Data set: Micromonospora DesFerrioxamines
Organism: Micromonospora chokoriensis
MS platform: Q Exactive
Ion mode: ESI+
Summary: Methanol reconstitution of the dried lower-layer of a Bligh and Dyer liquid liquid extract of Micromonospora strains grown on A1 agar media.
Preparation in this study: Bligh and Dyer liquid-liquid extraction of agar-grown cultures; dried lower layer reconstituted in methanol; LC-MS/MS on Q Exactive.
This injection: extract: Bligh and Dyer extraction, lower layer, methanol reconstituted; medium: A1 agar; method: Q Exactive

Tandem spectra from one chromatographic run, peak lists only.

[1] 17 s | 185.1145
m/z = 185.1149; ab = 100
m/z = 84.9597; ab = 41
m/z = 125.9863; ab = 31
m/z = 102.9703; ab = 24
m/z = 162.9927; ab = 14
m/z = 143.9967; ab = 14
m/z = 120.9808; ab = 12
m/z = 120.9648; ab = 8
m/z = 143.9809; ab = 7
m/z = 60.9578; ab = 6
m/z = 101.9841; ab = 5
m/z = 163.0277; ab = 5
m/z = 119.9604; ab = 4
m/z = 145.0171; ab = 4
m/z = 137.9711; ab = 2
m/z = 113.8676; ab = 2
m/z = 143.9196; ab = 2
m/z = 101.9499; ab = 2
m/z = 144.1384; ab = 1
m/z = 119.9950; ab = 1
m/z = 157.1015; ab = 1
m/z = 168.0807; ab = 1

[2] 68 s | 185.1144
m/z = 185.1148; ab = 100
m/z = 84.9597; ab = 33
m/z = 125.9862; ab = 20
m/z = 102.9702; ab = 19
m/z = 120.9808; ab = 10
m/z = 143.9968; ab = 10
m/z = 60.9578; ab = 3
m/z = 143.9807; ab = 3
m/z = 101.9842; ab = 3
m/z = 120.9649; ab = 3
m/z = 143.9186; ab = 2
m/z = 162.9925; ab = 2
m/z = 72.8755; ab = 2
m/z = 113.8701; ab = 2
m/z = 145.0643; ab = 2
m/z = 168.0807; ab = 2
m/z = 163.0276; ab = 1
m/z = 134.9020; ab = 1
m/z = 78.0050; ab = 1

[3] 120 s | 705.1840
m/z = 705.1842; ab = 100
m/z = 200.0407; ab = 32
m/z = 70.0652; ab = 2
m/z = 543.1317; ab = 2
m/z = 201.0440; ab = 1
m/z = 483.7489; ab = 1
m/z = 327.1554; ab = 1
m/z = 129.1022; ab = 1

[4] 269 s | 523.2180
m/z = 505.1971; ab = 100
m/z = 487.1863; ab = 25
m/z = 299.0912; ab = 20
m/z = 506.2008; ab = 14
m/z = 281.0914; ab = 7
m/z = 317.1017; ab = 7
m/z = 70.0652; ab = 6
m/z = 86.0964; ab = 4
m/z = 298.0563; ab = 3

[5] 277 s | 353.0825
m/z = 176.0377; ab = 100
m/z = 132.0478; ab = 25
m/z = 309.1447; ab = 13
m/z = 158.1177; ab = 8
m/z = 175.0867; ab = 7
m/z = 291.1341; ab = 7
m/z = 307.1141; ab = 5
m/z = 77.0056; ab = 4
m/z = 160.0428; ab = 4
m/z = 158.0272; ab = 4
m/z = 335.1231; ab = 3
m/z = 177.0412; ab = 3

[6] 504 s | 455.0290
m/z = 265.0018; ab = 100
m/z = 265.0380; ab = 62
m/z = 283.0124; ab = 58
m/z = 246.9913; ab = 19
m/z = 247.0275; ab = 17
m/z = 283.0482; ab = 15
m/z = 221.0484; ab = 9
m/z = 355.2562; ab = 6
m/z = 288.0178; ab = 6
m/z = 266.0052; ab = 5
m/z = 213.0070; ab = 4
m/z = 288.0540; ab = 3
m/z = 266.0414; ab = 3

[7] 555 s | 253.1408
m/z = 211.1077; ab = 100
m/z = 253.1412; ab = 63
m/z = 212.1113; ab = 27
m/z = 211.1442; ab = 13
m/z = 212.1478; ab = 3
m/z = 70.0649; ab = 3

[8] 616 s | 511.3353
m/z = 411.3196; ab = 100
m/z = 511.3359; ab = 23
m/z = 412.3231; ab = 13

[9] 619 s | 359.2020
m/z = 177.0883; ab = 100
m/z = 270.1487; ab = 38
m/z = 207.0988; ab = 36
m/z = 282.1488; ab = 28
m/z = 300.1591; ab = 27
m/z = 314.1741; ab = 14
m/z = 115.0866; ab = 11
m/z = 296.1645; ab = 10
m/z = 258.1487; ab = 9
m/z = 319.1847; ab = 8
m/z = 324.1588; ab = 6
m/z = 342.1701; ab = 6
m/z = 253.1410; ab = 5
m/z = 255.1268; ab = 5
m/z = 254.1538; ab = 5
m/z = 298.1436; ab = 4
m/z = 84.0807; ab = 4
m/z = 70.0651; ab = 3
m/z = 103.0388; ab = 3
m/z = 312.1588; ab = 3
m/z = 273.1363; ab = 3
m/z = 299.2320; ab = 3

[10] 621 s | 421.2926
m/z = 421.2928; ab = 100
m/z = 177.0884; ab = 1

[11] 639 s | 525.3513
m/z = 425.3352; ab = 100
m/z = 525.3503; ab = 21
m/z = 426.3386; ab = 13
m/z = 425.2782; ab = 5

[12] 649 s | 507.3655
m/z = 507.3661; ab = 100
m/z = 84.0807; ab = 2
m/z = 161.1285; ab = 2
m/z = 465.3696; ab = 1
m/z = 353.2429; ab = 1
m/z = 86.0964; ab = 1
m/z = 407.2892; ab = 1
m/z = 269.1863; ab = 1

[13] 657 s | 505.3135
m/z = 505.3138; ab = 100
m/z = 125.0961; ab = 1

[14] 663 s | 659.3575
m/z = 207.0988; ab = 100
m/z = 177.0882; ab = 98
m/z = 283.1510; ab = 84
m/z = 239.1249; ab = 37
m/z = 163.0725; ab = 34
m/z = 269.1354; ab = 26
m/z = 253.1406; ab = 13
m/z = 237.1094; ab = 5
m/z = 208.1029; ab = 5
m/z = 329.1929; ab = 4
m/z = 301.1618; ab = 4
m/z = 284.1556; ab = 4
m/z = 315.1770; ab = 4
m/z = 178.0917; ab = 4
m/z = 223.1297; ab = 3
m/z = 193.0834; ab = 3

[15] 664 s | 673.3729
m/z = 207.0989; ab = 100
m/z = 177.0883; ab = 94
m/z = 283.1511; ab = 78
m/z = 269.1357; ab = 9
m/z = 253.1405; ab = 7
m/z = 284.1544; ab = 6
m/z = 208.1029; ab = 5
m/z = 178.0918; ab = 4
m/z = 329.1933; ab = 4

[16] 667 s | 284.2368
m/z = 284.2370; ab = 100
m/z = 238.0975; ab = 2
m/z = 177.0880; ab = 1
m/z = 243.1333; ab = 1
m/z = 243.0875; ab = 1
m/z = 213.0656; ab = 1

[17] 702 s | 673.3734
m/z = 177.0882; ab = 100
m/z = 207.0988; ab = 100
m/z = 283.1511; ab = 80
m/z = 269.1353; ab = 12
m/z = 253.1405; ab = 7
m/z = 284.1552; ab = 5
m/z = 329.1929; ab = 5
m/z = 178.0915; ab = 4
m/z = 208.1030; ab = 4

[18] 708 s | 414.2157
m/z = 414.2151; ab = 100
m/z = 119.0855; ab = 11

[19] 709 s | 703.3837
m/z = 207.0987; ab = 100
m/z = 283.1510; ab = 89
m/z = 177.0882; ab = 78
m/z = 329.1927; ab = 16
m/z = 269.1353; ab = 16
m/z = 253.1403; ab = 8
m/z = 301.1612; ab = 5
m/z = 284.1550; ab = 4
m/z = 208.1029; ab = 4

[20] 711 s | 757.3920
m/z = 757.3926; ab = 100
m/z = 337.1596; ab = 35
m/z = 381.1861; ab = 21
m/z = 413.2121; ab = 19
m/z = 695.3575; ab = 18
m/z = 195.0033; ab = 17
m/z = 443.2241; ab = 17
m/z = 367.1706; ab = 13
m/z = 727.3788; ab = 10
m/z = 369.1843; ab = 8
m/z = 697.3687; ab = 5
m/z = 399.1965; ab = 4
m/z = 177.0883; ab = 4
m/z = 305.1334; ab = 4
m/z = 383.2007; ab = 3
m/z = 310.1493; ab = 3
m/z = 668.2096; ab = 3
m/z = 455.4696; ab = 3
m/z = 207.0990; ab = 3
m/z = 730.3350; ab = 3
m/z = 605.8228; ab = 2
m/z = 621.7060; ab = 2
m/z = 187.9996; ab = 2
m/z = 192.9203; ab = 2
m/z = 113.8658; ab = 2
m/z = 89.9683; ab = 2
m/z = 185.9968; ab = 2
m/z = 58.0846; ab = 2
m/z = 59.9170; ab = 2
m/z = 62.9273; ab = 2

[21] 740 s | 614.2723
m/z = 614.2719; ab = 100
m/z = 414.1559; ab = 26
m/z = 496.1606; ab = 19
m/z = 315.0631; ab = 10
m/z = 597.2480; ab = 3
m/z = 497.1653; ab = 2
m/z = 415.1600; ab = 2
m/z = 454.1517; ab = 2
m/z = 314.0557; ab = 2
m/z = 270.0656; ab = 2
m/z = 497.2320; ab = 2
m/z = 397.1297; ab = 2
m/z = 299.0698; ab = 2
m/z = 513.1863; ab = 1
m/z = 474.9699; ab = 1
m/z = 311.2631; ab = 1
m/z = 313.3509; ab = 1
m/z = 475.0078; ab = 1
m/z = 484.8754; ab = 1
m/z = 320.0751; ab = 1
m/z = 337.1338; ab = 1
m/z = 84.0807; ab = 1
m/z = 165.1023; ab = 1
m/z = 138.0313; ab = 1

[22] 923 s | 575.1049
m/z = 455.4601; ab = 100
m/z = 475.5229; ab = 99
m/z = 397.2339; ab = 76
m/z = 572.0162; ab = 73
m/z = 469.2977; ab = 72
m/z = 145.1689; ab = 72
m/z = 304.3596; ab = 72
m/z = 336.3455; ab = 68
m/z = 304.1375; ab = 68
m/z = 89.9674; ab = 68
m/z = 327.3487; ab = 68
m/z = 408.1385; ab = 67
m/z = 130.1140; ab = 65
m/z = 351.9355; ab = 64
m/z = 183.0059; ab = 63
m/z = 156.8759; ab = 63
m/z = 59.0787; ab = 52

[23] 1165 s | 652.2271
m/z = 652.2275; ab = 100
m/z = 353.0193; ab = 12
m/z = 552.1277; ab = 7
m/z = 337.0239; ab = 3
m/z = 335.0080; ab = 3
m/z = 312.0041; ab = 1
m/z = 176.0292; ab = 1
m/z = 354.0226; ab = 1
m/z = 312.0687; ab = 1
m/z = 536.1341; ab = 1

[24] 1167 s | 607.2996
m/z = 607.3027; ab = 100
m/z = 455.4613; ab = 1
m/z = 89.9688; ab = 1
m/z = 333.0555; ab = 1
m/z = 194.1520; ab = 1
m/z = 150.0003; ab = 1
m/z = 187.1063; ab = 1
m/z = 89.0597; ab = 1
m/z = 175.8222; ab = 1
m/z = 199.1245; ab = 1
m/z = 113.8678; ab = 1
m/z = 221.2498; ab = 1

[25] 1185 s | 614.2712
m/z = 614.2714; ab = 100
m/z = 414.1558; ab = 29
m/z = 496.1613; ab = 15
m/z = 315.0631; ab = 9
m/z = 597.2443; ab = 5
m/z = 497.1653; ab = 4
m/z = 454.1504; ab = 4
m/z = 314.0562; ab = 4
m/z = 397.1295; ab = 4
m/z = 299.0699; ab = 3
m/z = 468.1700; ab = 2
m/z = 355.1421; ab = 2
m/z = 474.9570; ab = 1
m/z = 113.8679; ab = 1
m/z = 497.2301; ab = 1
m/z = 415.1595; ab = 1
m/z = 255.0427; ab = 1
m/z = 240.7747; ab = 1
m/z = 298.0867; ab = 1
m/z = 84.0809; ab = 1
m/z = 255.0795; ab = 1
m/z = 72.8745; ab = 1

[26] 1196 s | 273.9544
m/z = 233.0695; ab = 100
m/z = 232.9280; ab = 40
m/z = 205.0747; ab = 30
m/z = 214.9175; ab = 30
m/z = 250.9387; ab = 17
m/z = 251.0802; ab = 17
m/z = 210.9502; ab = 16
m/z = 209.9516; ab = 12
m/z = 187.0027; ab = 12
m/z = 223.0857; ab = 9
m/z = 169.0174; ab = 9
m/z = 232.9654; ab = 8
m/z = 210.0186; ab = 8
m/z = 187.0278; ab = 8
m/z = 233.0339; ab = 6
m/z = 210.0435; ab = 5
m/z = 231.9764; ab = 4
m/z = 204.9341; ab = 4
m/z = 191.9408; ab = 4
